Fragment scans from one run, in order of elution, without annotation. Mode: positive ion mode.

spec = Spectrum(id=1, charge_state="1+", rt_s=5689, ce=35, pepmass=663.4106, mzs=np.array([645.3256, 501.4045, 627.5170, 267.1953, 609.3415, 519.3980, 359.3154, 341.4204, 413.2910, 309.2540, 269.1995, 499.3646, 307.3038, 411.2996, 415.2759, 433.2708, 626.8798, 585.5143, 607.3010, 215.1913, 445.3769, 233.0210]), intensities=np.array([100, 46, 34, 16, 14, 12, 10, 9, 9, 9, 8, 7, 7, 6, 6, 6, 5, 5, 5, 4, 4, 4]))

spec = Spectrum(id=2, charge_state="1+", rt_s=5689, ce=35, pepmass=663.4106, mzs=np.array([647.4471, 629.6833, 629.0281, 503.6672, 311.2072, 577.6392, 466.8240, 339.2060, 521.5651, 360.3016, 609.4925, 493.4841, 405.3598, 646.4153, 323.2523, 239.0752, 605.3030, 611.4776, 610.5756, 284.8341, 351.0639, 472.5367]), intensities=np.array([100, 65, 28, 26, 21, 19, 17, 17, 16, 15, 15, 13, 11, 11, 11, 11, 11, 10, 9, 9, 8, 7]))

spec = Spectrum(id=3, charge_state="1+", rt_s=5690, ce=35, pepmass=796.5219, mzs=np.array([581.4924, 760.9990, 599.4625, 349.1259, 591.7563, 583.1328, 538.3264, 778.4753, 329.3161, 707.3158, 749.7109, 309.3120, 351.0126, 512.3873, 777.7141, 666.2430, 604.2274, 635.2088, 649.1446, 476.5671, 445.3299, 621.1048]), intensities=np.array([100, 81, 63, 24, 19, 17, 17, 15, 14, 14, 13, 11, 11, 11, 10, 10, 10, 10, 9, 9, 9, 9]))

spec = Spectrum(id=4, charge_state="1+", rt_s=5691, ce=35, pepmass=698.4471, mzs=np.array([501.3850, 645.3235, 663.3196, 646.3865, 502.3736, 662.6744, 483.3903, 627.3110, 681.3731, 680.3919, 409.3994, 664.4200, 609.4492, 565.3200, 269.0342, 628.6155, 519.6993, 484.4011, 447.4869, 654.9617, 529.2949, 547.4009]), intensities=np.array([100, 94, 24, 15, 15, 7, 7, 5, 4, 3, 3, 3, 2, 2, 2, 2, 2, 1, 1, 1, 1, 1]))

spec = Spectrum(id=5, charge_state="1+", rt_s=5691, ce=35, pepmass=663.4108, mzs=np.array([645.3393, 501.4109, 627.5182, 609.4537, 519.5125, 267.1627, 307.1717, 411.2107, 269.1762, 413.3092, 483.5309, 543.3618, 499.3477, 585.4354, 309.3369, 215.1346, 341.2384, 395.3141, 285.1350, 415.4072, 599.5797, 377.2985]), intensities=np.array([100, 46, 28, 16, 13, 11, 11, 7, 7, 7, 5, 5, 4, 4, 4, 4, 4, 4, 4, 4, 4, 4]))

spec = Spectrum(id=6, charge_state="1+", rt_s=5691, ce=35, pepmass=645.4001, mzs=np.array([627.3270, 609.4142, 433.2782, 341.3398, 415.2925, 359.2990, 269.2486, 395.2263, 323.2762, 591.4453, 501.3497, 307.3160, 571.2795, 267.2258, 339.1904, 397.2975, 553.4066, 305.2526, 287.2039, 377.1813, 195.1325, 585.4448]), intensities=np.array([100, 60, 47, 37, 28, 22, 21, 20, 18, 14, 13, 12, 12, 10, 10, 9, 8, 8, 8, 8, 7, 7]))

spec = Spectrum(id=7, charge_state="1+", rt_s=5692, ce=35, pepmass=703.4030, mzs=np.array([491.2755, 453.2932, 541.4072]), intensities=np.array([100, 27, 1]))

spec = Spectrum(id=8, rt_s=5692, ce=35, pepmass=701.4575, mzs=np.array([683.2952, 504.5984, 613.4180, 253.1385, 648.3109, 471.2222, 641.4162, 325.3272, 503.5150, 673.7719, 490.4512, 529.1573, 664.3979, 455.1857, 233.1403, 484.5000, 413.1741, 451.3541, 502.5804, 587.8699, 655.3799, 557.3065]), intensities=np.array([100, 73, 56, 50, 43, 36, 33, 33, 32, 32, 30, 29, 27, 26, 26, 25, 24, 24, 24, 24, 24, 22]))

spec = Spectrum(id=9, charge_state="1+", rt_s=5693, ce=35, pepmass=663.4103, mzs=np.array([645.4514, 501.3768, 627.5397, 519.4651, 609.4561, 267.2451, 307.1901, 341.3431, 433.3627, 413.4365, 644.8034, 309.2969, 269.3115, 626.9329, 395.4053, 591.4647, 567.4644, 415.3295, 359.2057, 411.2361, 543.4186, 323.2759]), intensities=np.array([100, 52, 27, 20, 14, 14, 11, 10, 8, 8, 7, 7, 7, 6, 6, 6, 5, 5, 5, 5, 5, 4]))

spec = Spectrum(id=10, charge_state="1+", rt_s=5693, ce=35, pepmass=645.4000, mzs=np.array([627.3548, 609.3517, 433.2850, 341.2569, 395.2264, 415.2215, 359.1713, 269.1380, 323.2180, 591.4371, 501.4249, 339.2002, 571.3321, 377.3106, 397.3632, 305.2929, 307.2845, 267.2503, 299.2821, 517.4009, 597.4651, 585.4295]), intensities=np.array([100, 64, 51, 35, 27, 26, 24, 23, 20, 15, 15, 13, 12, 12, 10, 9, 9, 9, 8, 8, 8, 8]))

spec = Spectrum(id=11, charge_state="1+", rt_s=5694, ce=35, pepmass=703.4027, mzs=np.array([491.3099, 453.2399, 541.4684]), intensities=np.array([100, 28, 1]))

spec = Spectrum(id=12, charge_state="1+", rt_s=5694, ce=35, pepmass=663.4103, mzs=np.array([647.3630, 646.5809, 311.2955, 611.4390, 269.1177, 521.5157, 605.3383, 628.9058, 467.8707, 502.4895, 501.5137, 340.3417, 503.4224, 413.3550, 607.4924, 414.4185, 329.1759, 403.1865, 604.5013, 376.2615, 342.0980, 544.5351]), intensities=np.array([100, 28, 19, 15, 14, 14, 12, 11, 10, 9, 9, 9, 7, 7, 7, 6, 6, 6, 6, 6, 6, 6]))

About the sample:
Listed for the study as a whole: Petroselinum crispum, blank sample
Acquired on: LTQ-FT (Thermo Fisher Scientific)
This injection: treatment: greenhouse grown, 34S labeled; tissue: shoot; organism: Petroselinum crispum; cultivar: Paramount
Dataset: LC-MS analysis of parsley
